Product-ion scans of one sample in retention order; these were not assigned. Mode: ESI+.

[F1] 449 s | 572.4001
m/z, int [%]
117.090, 100
389.250, 88
447.292, 87
505.336, 72
233.172, 50
340.215, 41
563.377, 41
331.208, 35
371.237, 35
313.199, 28
390.252, 24
448.299, 23
407.240, 21
248.125, 21

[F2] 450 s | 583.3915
m/z, int [%]
280.154, 100
234.150, 59
262.146, 34
281.161, 22
278.137, 17
583.390, 16
558.016, 13
336.212, 11
389.249, 10
207.138, 9
447.298, 8
564.377, 7
371.232, 7
521.385, 7

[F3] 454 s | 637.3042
m/z, int [%]
552.273, 100
635.287, 44
553.271, 23
561.250, 20
337.023, 19
579.259, 19
581.246, 19
575.264, 17
607.250, 14
551.260, 14
493.260, 13
479.244, 11
582.231, 10
467.212, 9

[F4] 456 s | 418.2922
m/z, int [%]
418.291, 100
306.165, 26
307.175, 3
304.153, 3
157.103, 2
308.165, 2
216.098, 2
97.099, 2
232.105, 2
244.180, 2
98.037, 2
96.093, 1
257.159, 1
143.087, 1

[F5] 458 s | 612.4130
m/z, int [%]
612.412, 100
447.297, 12
389.250, 11
563.377, 10
233.174, 8
505.335, 8
175.134, 8
331.211, 8
117.090, 7
609.267, 7
313.200, 6
610.271, 6
371.242, 4
186.124, 4

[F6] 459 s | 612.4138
m/z, int [%]
612.412, 100
447.294, 12
389.251, 11
505.331, 8
609.267, 7
117.092, 7
233.177, 7
331.211, 6
610.263, 6
175.131, 5
506.344, 4
448.297, 4
563.371, 4
313.199, 4

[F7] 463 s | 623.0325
m/z, int [%]
623.031, 100
540.006, 95
477.990, 39
558.016, 35
475.994, 22
393.970, 19
455.987, 18
541.009, 15
413.975, 15
415.971, 14
331.954, 13
351.959, 6
289.943, 6
457.985, 5

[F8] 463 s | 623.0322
m/z, int [%]
623.031, 100
540.006, 99
477.989, 42
558.016, 30
393.971, 26
475.994, 22
455.990, 19
415.972, 16
413.975, 14
331.955, 13
541.010, 11
351.960, 10
457.984, 7
289.942, 6

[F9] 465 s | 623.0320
m/z, int [%]
540.006, 100
623.031, 93
477.988, 40
558.017, 35
475.994, 22
393.969, 20
455.989, 19
413.977, 17
415.972, 16
331.953, 14
541.010, 10
351.961, 9
457.983, 8
478.988, 7

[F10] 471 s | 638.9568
m/z, int [%]
636.288, 100
447.293, 94
389.251, 74
117.092, 72
505.336, 70
233.174, 63
636.410, 52
175.133, 51
637.282, 48
563.377, 46
637.407, 30
550.253, 29
157.122, 27
635.292, 27

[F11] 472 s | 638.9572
m/z, int [%]
636.289, 100
552.273, 57
636.410, 43
621.270, 41
576.384, 36
637.289, 34
635.286, 33
579.256, 31
447.291, 28
637.414, 28
563.378, 27
535.272, 27
607.257, 25
553.269, 25

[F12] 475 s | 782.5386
m/z, int [%]
184.073, 100
201.037, 20
203.051, 14
320.255, 12
782.536, 11
390.303, 10
404.313, 9
554.329, 9
612.369, 9
185.042, 7
313.124, 7
582.370, 6
779.448, 5
764.531, 5

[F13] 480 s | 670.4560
m/z, int [%]
670.456, 100
505.334, 19
447.293, 19
573.486, 14
389.253, 13
233.172, 13
563.371, 12
175.132, 11
117.090, 8
622.023, 8
331.207, 7
157.121, 7
506.340, 7
215.149, 6

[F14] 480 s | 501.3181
m/z, int [%]
501.318, 100
438.346, 25
439.352, 9
421.344, 8
409.345, 5
440.356, 4
410.344, 3
422.349, 3
437.343, 3
259.206, 3
283.204, 2
401.226, 2
285.225, 2
121.102, 2

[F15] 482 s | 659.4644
m/z, int [%]
389.253, 100
447.292, 98
505.333, 85
175.133, 69
233.174, 64
117.092, 52
621.420, 46
563.374, 45
313.197, 40
157.120, 35
331.211, 34
657.467, 28
371.240, 27
659.458, 27

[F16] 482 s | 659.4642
m/z, int [%]
447.294, 100
389.252, 80
175.134, 75
505.335, 62
563.378, 58
117.092, 54
233.173, 54
657.467, 36
331.211, 32
448.298, 32
554.405, 32
157.125, 29
115.073, 27
313.200, 25

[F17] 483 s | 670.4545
m/z, int [%]
670.456, 100
447.297, 32
505.333, 23
568.417, 23
621.417, 22
573.489, 22
175.133, 22
311.145, 22
563.376, 21
389.251, 18
622.025, 17
569.429, 14
233.171, 14
331.208, 14

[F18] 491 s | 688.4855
m/z, int [%]
389.250, 100
175.134, 90
447.292, 86
505.335, 75
233.173, 66
117.090, 66
563.374, 58
331.210, 40
621.413, 34
679.465, 31
448.295, 31
506.341, 28
313.198, 26
186.126, 25

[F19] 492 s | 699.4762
m/z, int [%]
699.474, 100
447.293, 19
389.253, 18
505.335, 16
563.376, 12
117.091, 11
175.132, 11
621.420, 10
186.124, 9
233.176, 9
368.206, 7
293.139, 7
448.299, 6
679.464, 6

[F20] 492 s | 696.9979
m/z, int [%]
447.295, 100
389.249, 81
505.332, 81
175.133, 55
563.376, 53
331.207, 51
233.175, 48
186.123, 44
621.419, 41
336.142, 31
157.119, 30
117.090, 30
371.243, 27
693.440, 21

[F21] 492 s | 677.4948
m/z, int [%]
292.154, 100
175.132, 57
674.456, 54
577.519, 51
675.467, 47
117.090, 40
310.167, 39
233.173, 33
264.161, 30
363.230, 27
115.077, 26
390.238, 25
569.421, 25
157.122, 23

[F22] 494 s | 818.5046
m/z, int [%]
818.503, 100
184.073, 27
332.186, 22
758.481, 21
392.206, 11
350.194, 9
286.183, 9
314.176, 8
410.217, 8
759.479, 6
698.460, 4
760.488, 4
646.357, 4
275.126, 4

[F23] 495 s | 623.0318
m/z, int [%]
623.032, 100
540.006, 97
477.989, 40
558.017, 30
393.970, 27
475.993, 23
455.987, 22
234.150, 18
280.154, 18
413.978, 15
415.973, 14
541.010, 13
331.956, 12
351.961, 8

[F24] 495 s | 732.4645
m/z, int [%]
732.465, 100
306.170, 48
672.446, 32
260.165, 31
184.073, 30
307.175, 14
324.184, 12
249.113, 10
279.159, 9
288.158, 9
673.445, 8
560.329, 8
309.130, 7
620.345, 7

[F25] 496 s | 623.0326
m/z, int [%]
623.031, 100
540.006, 99
477.989, 44
558.016, 34
475.991, 24
393.971, 20
455.986, 19
415.972, 17
413.975, 16
541.006, 14
331.954, 13
280.152, 8
289.943, 8
351.959, 7

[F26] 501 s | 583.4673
m/z, int [%]
236.128, 100
254.139, 75
238.108, 70
190.122, 38
237.133, 18
239.107, 13
208.133, 11
209.134, 10
218.116, 10
163.111, 10
255.139, 10
209.120, 9
256.122, 8
252.124, 8

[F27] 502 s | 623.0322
m/z, int [%]
540.006, 100
623.032, 91
477.990, 39
558.017, 31
393.971, 25
475.993, 21
455.987, 18
415.973, 14
541.009, 12
331.955, 12
413.976, 11
351.960, 8
289.943, 8
457.986, 8

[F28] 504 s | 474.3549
m/z, int [%]
474.355, 100
362.230, 33
363.233, 8
250.104, 4
472.341, 3
105.071, 1
208.105, 1
232.101, 1
169.083, 1
365.214, 1
137.062, 1
248.087, 1
141.092, 1
188.080, 1

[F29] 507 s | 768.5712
m/z, int [%]
663.495, 100
379.223, 71
491.346, 57
290.246, 48
664.500, 44
195.003, 44
420.347, 33
551.367, 30
138.091, 29
273.219, 27
492.349, 21
438.357, 20
380.223, 19
300.289, 18

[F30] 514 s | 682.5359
m/z, int [%]
577.457, 100
381.274, 97
423.285, 94
465.331, 73
269.150, 67
223.143, 63
363.264, 48
637.478, 48
353.207, 46
251.138, 36
578.460, 34
335.196, 33
311.161, 31
553.419, 31

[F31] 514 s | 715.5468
m/z, int [%]
262.253, 100
610.467, 29
263.256, 22
284.148, 19
228.088, 15
498.342, 13
516.476, 12
280.263, 11
611.467, 10
211.059, 10
250.253, 9
396.273, 9
340.213, 9
534.489, 8

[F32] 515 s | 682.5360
m/z, int [%]
577.458, 100
465.331, 75
223.143, 71
353.208, 68
269.149, 56
381.275, 52
578.457, 35
679.440, 32
335.196, 31
423.282, 30
466.334, 23
251.138, 21
363.263, 19
680.449, 19

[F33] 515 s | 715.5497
m/z, int [%]
262.253, 100
263.255, 17
516.476, 16
280.262, 15
250.253, 12
610.466, 7
534.487, 5
518.491, 4
284.147, 4
517.477, 4
245.227, 4
272.258, 4
228.084, 4
233.228, 3

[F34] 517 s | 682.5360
m/z, int [%]
465.331, 100
223.144, 92
577.455, 85
353.210, 79
239.091, 58
391.258, 49
269.150, 47
335.197, 46
679.446, 40
578.457, 40
680.447, 38
466.338, 32
354.208, 30
257.103, 30

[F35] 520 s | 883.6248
m/z, int [%]
378.192, 100
360.181, 37
434.253, 27
332.186, 25
314.175, 24
883.624, 22
379.198, 19
494.284, 15
342.171, 11
334.170, 10
333.189, 10
420.209, 10
452.266, 9
777.567, 8

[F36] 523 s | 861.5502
m/z, int [%]
415.175, 100
471.238, 82
527.300, 75
528.304, 23
472.242, 23
416.178, 21
563.228, 17
861.550, 17
619.290, 15
581.238, 11
163.112, 11
219.174, 9
731.415, 8
149.060, 7

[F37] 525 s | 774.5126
m/z, int [%]
774.513, 100
334.164, 20
714.488, 20
772.498, 16
352.177, 13
184.074, 13
195.003, 13
715.494, 9
335.258, 8
288.161, 7
335.172, 7
602.366, 7
306.169, 6
316.153, 6

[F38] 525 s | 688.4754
m/z, int [%]
688.475, 100
628.455, 25
308.149, 19
251.091, 17
516.328, 12
686.459, 9
576.350, 7
290.139, 7
629.456, 6
262.143, 5
305.175, 4
244.133, 4
517.334, 3
404.202, 3

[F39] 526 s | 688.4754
m/z, int [%]
688.474, 100
628.454, 26
308.150, 15
516.328, 13
251.091, 11
686.463, 9
629.461, 9
576.349, 8
262.144, 6
290.140, 5
309.151, 5
577.354, 4
244.134, 4
404.202, 4

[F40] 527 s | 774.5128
m/z, int [%]
774.517, 100
276.269, 78
184.073, 29
772.504, 26
195.003, 22
714.497, 21
530.491, 20
334.164, 18
272.261, 14
277.268, 14
548.507, 14
288.158, 14
352.175, 13
368.316, 11

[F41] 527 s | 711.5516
m/z, int [%]
308.149, 100
276.268, 28
262.144, 22
290.139, 18
368.204, 13
309.152, 12
244.134, 11
306.135, 11
280.154, 10
326.160, 10
610.469, 9
364.214, 8
277.271, 7
216.137, 6

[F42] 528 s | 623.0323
m/z, int [%]
623.032, 100
540.007, 94
558.018, 35
477.990, 34
475.993, 22
393.971, 21
455.986, 16
415.972, 15
264.124, 15
413.977, 14
541.008, 10
351.960, 9
262.108, 9
331.953, 8

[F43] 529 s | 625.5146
m/z, int [%]
622.030, 100
623.032, 32
540.006, 16
264.123, 13
477.990, 6
262.107, 6
282.132, 5
558.017, 5
541.008, 5
393.970, 5
455.989, 4
475.996, 4
192.140, 3
289.943, 2

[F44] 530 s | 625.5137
m/z, int [%]
622.030, 100
623.032, 32
540.006, 15
264.123, 10
558.017, 6
477.989, 5
541.011, 5
455.989, 5
282.136, 4
475.993, 4
393.972, 3
413.979, 3
331.954, 3
192.138, 2

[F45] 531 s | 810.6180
m/z, int [%]
305.149, 100
705.540, 72
435.284, 45
706.547, 36
323.159, 35
379.223, 33
184.073, 29
551.369, 29
593.414, 24
477.293, 24
509.359, 22
491.348, 22
306.151, 17
277.155, 17

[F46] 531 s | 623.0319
m/z, int [%]
540.007, 100
623.032, 99
477.991, 39
558.018, 33
393.971, 26
475.993, 24
455.988, 21
413.976, 17
415.973, 14
331.953, 13
541.008, 11
351.959, 9
289.943, 8
264.123, 7

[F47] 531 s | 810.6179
m/z, int [%]
305.149, 100
705.539, 79
551.367, 60
435.284, 52
491.345, 50
323.159, 48
379.219, 41
706.542, 35
184.072, 35
509.360, 32
277.155, 32
417.273, 31
421.234, 28
593.414, 25

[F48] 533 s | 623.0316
m/z, int [%]
540.006, 100
623.031, 98
477.990, 37
558.016, 32
393.971, 24
475.994, 22
455.988, 19
415.972, 16
541.009, 13
413.975, 13
331.953, 10
351.959, 9
353.954, 7
289.946, 6

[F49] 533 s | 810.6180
m/z, int [%]
705.543, 100
379.221, 89
551.368, 80
491.347, 78
305.151, 76
184.074, 71
323.160, 49
361.211, 44
509.356, 44
277.155, 41
435.287, 40
706.542, 38
593.415, 36
421.229, 34

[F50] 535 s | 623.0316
m/z, int [%]
623.032, 100
540.006, 97
477.989, 44
558.017, 32
475.994, 22
455.989, 21
393.973, 19
541.010, 15
413.979, 14
415.971, 14
331.954, 11
351.963, 8
353.956, 6
289.944, 6

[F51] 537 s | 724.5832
m/z, int [%]
391.257, 100
465.330, 30
392.262, 29
279.134, 28
679.522, 26
521.391, 24
595.469, 15
353.207, 13
409.268, 12
680.529, 11
307.199, 10
466.334, 9
251.138, 9
437.336, 7

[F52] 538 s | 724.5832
m/z, int [%]
391.259, 100
521.394, 37
392.262, 24
279.132, 24
679.523, 21
409.270, 21
465.329, 14
595.469, 13
680.529, 11
522.394, 11
251.138, 11
335.195, 10
410.270, 8
483.339, 8

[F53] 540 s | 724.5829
m/z, int [%]
335.196, 100
465.331, 43
336.199, 21
679.527, 21
391.260, 13
466.334, 12
595.464, 12
353.205, 12
377.244, 12
680.529, 9
276.268, 9
483.342, 6
596.469, 6
378.252, 6

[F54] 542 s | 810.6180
m/z, int [%]
705.542, 100
706.541, 40
184.073, 24
593.413, 24
305.149, 23
379.225, 22
323.161, 21
277.152, 17
435.284, 15
421.233, 14
594.420, 13
463.285, 12
491.351, 11
807.513, 11

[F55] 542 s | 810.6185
m/z, int [%]
705.542, 100
706.540, 43
184.074, 29
323.161, 25
593.415, 24
305.152, 20
306.136, 17
594.415, 16
379.220, 15
277.159, 14
361.217, 12
421.238, 11
463.282, 10
707.553, 9

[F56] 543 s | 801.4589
m/z, int [%]
593.275, 100
533.254, 49
801.460, 45
594.277, 42
592.269, 37
492.174, 25
534.256, 19
184.074, 9
595.286, 8
195.000, 6
522.192, 6
472.153, 6
293.104, 5
283.113, 4

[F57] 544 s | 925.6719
m/z, int [%]
406.185, 100
388.176, 32
462.246, 31
407.188, 25
925.670, 19
360.179, 17
342.171, 14
480.258, 12
389.179, 10
364.175, 10
404.174, 9
536.330, 7
424.195, 7
370.166, 6

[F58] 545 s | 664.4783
m/z, int [%]
664.478, 100
552.352, 61
662.499, 35
260.129, 23
334.201, 23
290.206, 19
440.238, 18
550.366, 18
216.136, 17
278.139, 14
380.207, 12
191.177, 11
492.335, 11
234.147, 10

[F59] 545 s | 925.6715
m/z, int [%]
406.186, 100
462.245, 38
388.176, 34
407.185, 33
360.180, 22
370.162, 21
342.169, 19
925.677, 18
463.255, 14
424.189, 14
389.181, 13
922.558, 12
314.175, 10
536.325, 10

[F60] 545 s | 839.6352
m/z, int [%]
362.158, 100
380.170, 96
436.237, 56
334.165, 29
839.633, 28
360.144, 25
290.172, 22
437.230, 20
316.157, 20
352.172, 17
363.170, 13
377.173, 13
389.254, 12
175.132, 11

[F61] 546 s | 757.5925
m/z, int [%]
424.268, 100
368.205, 72
294.133, 67
184.072, 45
498.342, 42
350.195, 36
312.146, 33
425.275, 32
480.333, 31
554.403, 27
555.409, 17
238.078, 16
499.341, 15
266.135, 14

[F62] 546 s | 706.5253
m/z, int [%]
706.522, 100
594.401, 62
482.273, 45
306.134, 26
595.402, 20
352.136, 18
370.147, 18
436.273, 15
324.143, 14
438.289, 12
483.279, 12
326.162, 11
280.155, 10
262.141, 8

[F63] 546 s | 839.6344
m/z, int [%]
362.159, 100
380.168, 86
436.231, 36
563.227, 25
363.165, 24
316.157, 22
839.632, 20
360.149, 19
107.051, 18
381.174, 17
378.161, 13
163.111, 13
365.155, 12
344.151, 11

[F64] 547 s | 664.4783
m/z, int [%]
664.474, 100
552.354, 54
662.495, 27
278.142, 23
380.202, 19
440.230, 16
553.357, 16
492.328, 15
390.266, 15
324.146, 14
260.128, 14
334.202, 12
550.371, 11
216.141, 11

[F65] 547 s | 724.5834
m/z, int [%]
391.260, 100
465.332, 79
335.198, 49
679.524, 38
521.394, 31
279.134, 30
595.468, 23
353.207, 22
466.336, 20
392.262, 19
409.272, 18
680.533, 17
483.346, 10
567.396, 10

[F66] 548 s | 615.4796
m/z, int [%]
177.089, 100
193.120, 49
337.235, 20
309.204, 13
178.090, 11
469.350, 7
194.122, 5
338.237, 4
209.152, 3
497.381, 3
191.102, 2
265.178, 2
470.353, 2
310.205, 2

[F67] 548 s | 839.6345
m/z, int [%]
362.160, 100
380.171, 54
436.234, 31
363.160, 20
316.156, 13
344.147, 13
839.639, 12
288.164, 11
360.147, 11
334.169, 11
381.173, 10
290.176, 10
437.235, 8
434.220, 8

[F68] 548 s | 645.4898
m/z, int [%]
177.089, 100
193.120, 41
309.203, 24
337.233, 23
378.227, 23
265.177, 21
286.143, 21
190.122, 16
643.513, 14
406.226, 12
178.090, 11
469.351, 8
332.224, 7
304.156, 7

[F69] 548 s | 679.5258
m/z, int [%]
335.198, 100
465.336, 60
617.352, 59
391.260, 43
677.376, 42
279.136, 32
521.393, 26
336.201, 21
353.209, 20
354.211, 16
237.112, 14
193.126, 14
363.267, 14
595.468, 13

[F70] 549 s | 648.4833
m/z, int [%]
378.227, 100
286.144, 95
190.122, 65
406.222, 49
304.154, 48
322.164, 31
245.118, 26
287.148, 26
379.229, 23
350.161, 22
648.483, 21
360.214, 20
177.088, 19
226.121, 19

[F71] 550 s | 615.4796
m/z, int [%]
177.088, 100
193.119, 35
337.235, 21
241.068, 14
197.082, 11
195.066, 10
223.059, 9
469.351, 8
169.048, 7
151.074, 7
309.202, 7
178.090, 7
169.088, 4
191.103, 4

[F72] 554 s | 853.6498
m/z, int [%]
334.165, 100
352.173, 29
335.167, 19
288.160, 13
350.162, 11
464.300, 11
332.145, 10
853.648, 9
306.170, 8
445.264, 7
333.152, 7
394.186, 7
353.178, 6
260.162, 5

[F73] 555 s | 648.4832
m/z, int [%]
286.145, 100
304.154, 74
190.121, 50
322.167, 43
229.072, 40
245.117, 35
490.357, 27
378.225, 26
211.059, 23
350.158, 19
287.145, 19
226.122, 16
276.158, 15
406.222, 15

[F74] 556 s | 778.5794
m/z, int [%]
778.580, 100
348.287, 1
496.323, 1
776.528, 1
184.073, 1
775.534, 1
433.302, 1
616.534, 1
617.525, 1
151.046, 1
247.170, 1
504.303, 1
257.196, 1
599.525, 1

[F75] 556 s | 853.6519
m/z, int [%]
352.175, 100
334.165, 78
853.653, 25
306.170, 23
335.167, 21
353.181, 18
464.303, 15
288.159, 13
350.161, 13
332.149, 11
519.350, 11
242.154, 9
389.209, 8
316.154, 8

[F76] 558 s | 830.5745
m/z, int [%]
830.574, 100
770.553, 10
334.163, 10
352.174, 9
771.559, 7
288.159, 5
316.155, 4
828.558, 3
658.426, 3
353.183, 3
306.175, 3
260.164, 3
718.445, 2
242.154, 2

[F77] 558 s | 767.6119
m/z, int [%]
308.149, 100
195.002, 41
309.153, 19
480.335, 14
234.150, 13
306.135, 12
277.176, 11
368.207, 9
666.534, 9
288.117, 8
554.404, 6
290.139, 6
350.196, 6
210.077, 6

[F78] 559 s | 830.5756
m/z, int [%]
830.573, 100
770.553, 17
334.165, 16
352.171, 16
771.559, 8
316.154, 7
658.423, 6
335.169, 6
306.170, 5
288.156, 5
828.556, 4
242.155, 4
289.160, 4
718.446, 3

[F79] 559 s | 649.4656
m/z, int [%]
649.466, 100
213.076, 43
647.448, 31
537.340, 18
589.445, 17
535.322, 16
477.320, 11
195.066, 8
423.195, 7
538.336, 5
590.438, 5
425.213, 5
365.187, 4
304.152, 4

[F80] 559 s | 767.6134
m/z, int [%]
308.148, 100
666.528, 67
382.221, 56
210.077, 26
195.002, 25
554.406, 23
424.271, 22
350.195, 21
340.210, 19
480.332, 18
306.134, 18
309.154, 18
277.177, 17
512.352, 16

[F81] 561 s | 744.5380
m/z, int [%]
744.538, 100
308.150, 29
684.519, 25
572.393, 11
742.523, 11
195.002, 9
685.518, 9
632.407, 8
262.143, 8
305.169, 6
460.265, 6
309.154, 5
290.137, 5
244.131, 5

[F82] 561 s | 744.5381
m/z, int [%]
744.538, 100
684.520, 27
308.147, 26
572.393, 14
742.520, 14
195.003, 11
280.154, 10
632.415, 9
685.520, 9
460.266, 8
262.143, 8
305.174, 7
309.153, 7
290.137, 7

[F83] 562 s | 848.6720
m/z, int [%]
389.207, 100
317.223, 54
350.164, 31
332.145, 27
848.674, 26
390.208, 26
315.202, 22
519.345, 21
343.203, 20
352.173, 20
345.218, 17
318.222, 16
361.205, 14
649.488, 13

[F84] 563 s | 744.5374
m/z, int [%]
744.538, 100
684.516, 17
308.149, 17
251.092, 15
195.003, 11
572.393, 10
632.417, 10
742.524, 9
685.522, 8
262.144, 7
309.154, 6
264.269, 5
244.135, 5
290.139, 5

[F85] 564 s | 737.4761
m/z, int [%]
737.478, 100
308.149, 59
290.143, 19
575.422, 19
244.133, 14
262.141, 11
234.148, 10
280.152, 9
326.162, 7
411.361, 6
309.153, 5
306.132, 5
363.168, 5
576.433, 5

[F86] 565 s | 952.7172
m/z, int [%]
847.639, 100
848.646, 51
349.172, 46
735.512, 45
675.490, 35
409.199, 32
521.325, 31
563.362, 29
451.249, 23
849.645, 23
331.165, 21
391.182, 20
633.440, 20
461.313, 19

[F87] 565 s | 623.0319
m/z, int [%]
540.007, 100
623.031, 84
477.990, 44
558.015, 32
475.993, 26
455.990, 22
393.971, 20
413.976, 20
415.972, 17
331.953, 13
541.008, 13
289.941, 12
351.958, 11
457.980, 11

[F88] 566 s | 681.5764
m/z, int [%]
264.123, 100
262.107, 57
282.135, 39
280.119, 39
192.138, 22
190.124, 12
236.131, 12
220.096, 12
265.123, 11
283.136, 10
225.075, 9
350.237, 9
197.080, 8
163.112, 7

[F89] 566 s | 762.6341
m/z, int [%]
345.181, 100
184.073, 45
363.189, 29
346.183, 29
273.196, 17
317.191, 13
308.148, 12
177.090, 11
306.130, 11
289.189, 10
337.236, 9
271.184, 8
364.195, 8
291.210, 6

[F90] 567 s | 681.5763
m/z, int [%]
264.122, 100
262.106, 70
282.133, 54
280.119, 28
192.138, 25
220.095, 17
190.122, 16
265.129, 16
236.128, 10
163.113, 9
263.111, 9
281.117, 7
234.113, 7
218.119, 7

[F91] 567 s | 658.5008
m/z, int [%]
658.500, 100
546.375, 29
656.485, 27
544.362, 14
434.251, 8
547.376, 7
432.234, 7
545.365, 4
548.385, 3
227.089, 3
416.238, 3
225.074, 3
322.136, 2
320.118, 2

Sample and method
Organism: Atta texana
Mass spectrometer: maXis
Setting: fungus garden layer B
Method: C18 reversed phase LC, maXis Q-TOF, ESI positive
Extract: dichloromethane-methanol (2:1)
Material: fungus garden
Dataset: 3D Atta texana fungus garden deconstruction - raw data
